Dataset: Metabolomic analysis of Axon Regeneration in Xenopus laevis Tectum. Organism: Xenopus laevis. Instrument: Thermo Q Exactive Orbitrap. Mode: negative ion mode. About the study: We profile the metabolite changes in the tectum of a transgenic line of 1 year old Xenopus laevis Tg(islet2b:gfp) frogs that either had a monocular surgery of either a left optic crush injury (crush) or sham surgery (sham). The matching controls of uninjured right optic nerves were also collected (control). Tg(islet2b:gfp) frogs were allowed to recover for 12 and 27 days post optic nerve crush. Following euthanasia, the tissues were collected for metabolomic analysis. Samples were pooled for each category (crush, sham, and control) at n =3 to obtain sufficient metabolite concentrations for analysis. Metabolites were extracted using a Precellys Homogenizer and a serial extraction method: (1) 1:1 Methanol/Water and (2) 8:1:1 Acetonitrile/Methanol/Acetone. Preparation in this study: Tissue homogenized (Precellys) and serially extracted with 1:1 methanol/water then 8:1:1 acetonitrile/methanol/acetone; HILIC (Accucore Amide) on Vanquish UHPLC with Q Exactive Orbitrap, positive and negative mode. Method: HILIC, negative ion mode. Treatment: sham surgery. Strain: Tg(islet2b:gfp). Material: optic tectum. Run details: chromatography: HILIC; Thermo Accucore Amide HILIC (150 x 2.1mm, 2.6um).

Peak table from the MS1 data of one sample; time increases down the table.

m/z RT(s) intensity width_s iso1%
258.0468 763 1.5e4 5 -
92.9268 763 1.5e4 5 -
119.0340 763 1.4e4 5 -
113.9879 763 1.1e4 5 -
158.8460 763 1.1e4 6 -
223.8494 763 8.6e3 7 -
248.9607 763 8.4e3 6 -
381.1606 763 7.8e3 6 -
155.8733 763 7.1e3 5 -
170.9436 763 6.7e3 7 -
170.8326 763 6.3e3 5 -
119.9460 763 5.9e3 5 -
226.9784 763 5.7e3 5 -
135.9701 763 5.5e3 5 -
214.1348 763 5.5e3 6 -
148.0066 763 4.9e3 4 -
352.0731 763 4.8e3 7 -
194.9883 763 4.3e3 6 -
196.9466 763 4.2e3 21 -
182.0220 763 3.9e3 8 -
200.1189 763 3.8e3 6 -
167.9311 763 3.6e3 7 -
173.0061 763 3.5e3 7 -
190.8941 763 3.5e3 6 -
221.8004 763 3.5e3 5 -
173.0844 763 3.4e3 7 -
328.1284 763 2.9e3 13 -
144.9909 763 2.8e3 6 -
112.9866 763 2.8e3 10 -
167.8359 763 2.5e3 10 -
142.8958 763 2.4e3 12 -
87.7229 763 2.1e3 4 -
87.7220 763 1.7e3 3 -
87.7236 764 1.4e3 8 -
105.0182 768 3.8e4 3 -
218.0934 769 3.4e4 4 -
219.8551 769 2.6e4 4 -
128.9586 769 2.0e4 4 -
127.0003 769 2.0e4 4 -
178.9767 769 1.8e4 6 -
136.8610 769 1.7e4 4 -
194.9883 769 8.6e3 4 -
170.9436 769 7.4e3 6 -
262.9764 769 7.3e3 6 -
316.9482 769 6.7e3 7 -
421.2274 769 5.0e3 7 -
174.9555 769 4.6e3 8 -
264.9348 769 3.8e3 7 -
168.8356 769 3.4e3 5 -
179.8408 769 3.1e3 7 -
224.9827 769 2.7e3 13 -
221.8523 770 4.0e4 4 -
207.8365 770 3.7e4 3 -
193.8152 770 3.6e4 4 -
205.8394 770 3.6e4 3 -
235.0837 770 3.3e4 4 9
259.8165 770 3.3e4 5 -
161.8416 770 2.1e4 5 -
158.8460 770 1.8e4 4 -
258.0468 770 1.7e4 5 13
439.6847 770 1.6e4 4 -
441.6817 770 1.3e4 4 -
159.8444 770 1.3e4 5 -
223.8494 770 1.2e4 5 -
209.0678 770 1.1e4 5 -
209.8335 770 1.1e4 5 -
155.8734 770 1.0e4 5 -
68.9945 770 9.9e3 5 -
443.6788 770 9.3e3 4 -
163.8387 770 9.0e3 4 -
135.9701 770 8.0e3 4 -
166.8325 770 7.7e3 6 -
186.1032 770 7.7e3 5 -
381.1606 770 7.7e3 5 -
123.9011 770 7.1e3 7 -
189.8577 770 7.0e3 5 -
437.6878 770 6.9e3 4 -
119.9460 770 6.6e3 5 -
256.8221 770 6.6e3 7 -
148.0066 770 6.6e3 5 -
253.8271 770 6.5e3 7 -
200.1190 770 6.0e3 5 -
140.9119 770 5.9e3 5 -
129.9748 770 5.5e3 4 -
214.1348 770 5.2e3 5 -
170.8326 770 4.1e3 7 -
142.9089 770 4.0e3 5 -
352.0731 770 3.7e3 5 -
182.0221 770 3.7e3 5 -
116.9275 770 3.6e3 6 -
173.0844 770 3.5e3 5 -
170.8702 770 3.4e3 4 -
152.8829 770 3.3e3 5 -
169.8733 770 3.2e3 13 -
166.8344 770 2.7e3 7 -
222.0803 770 2.7e3 4 -
156.0559 770 2.0e3 10 -
206.9442 770 1.6e3 10 -
134.8639 775 1.1e4 4 -
87.7269 775 1.5e3 38 -
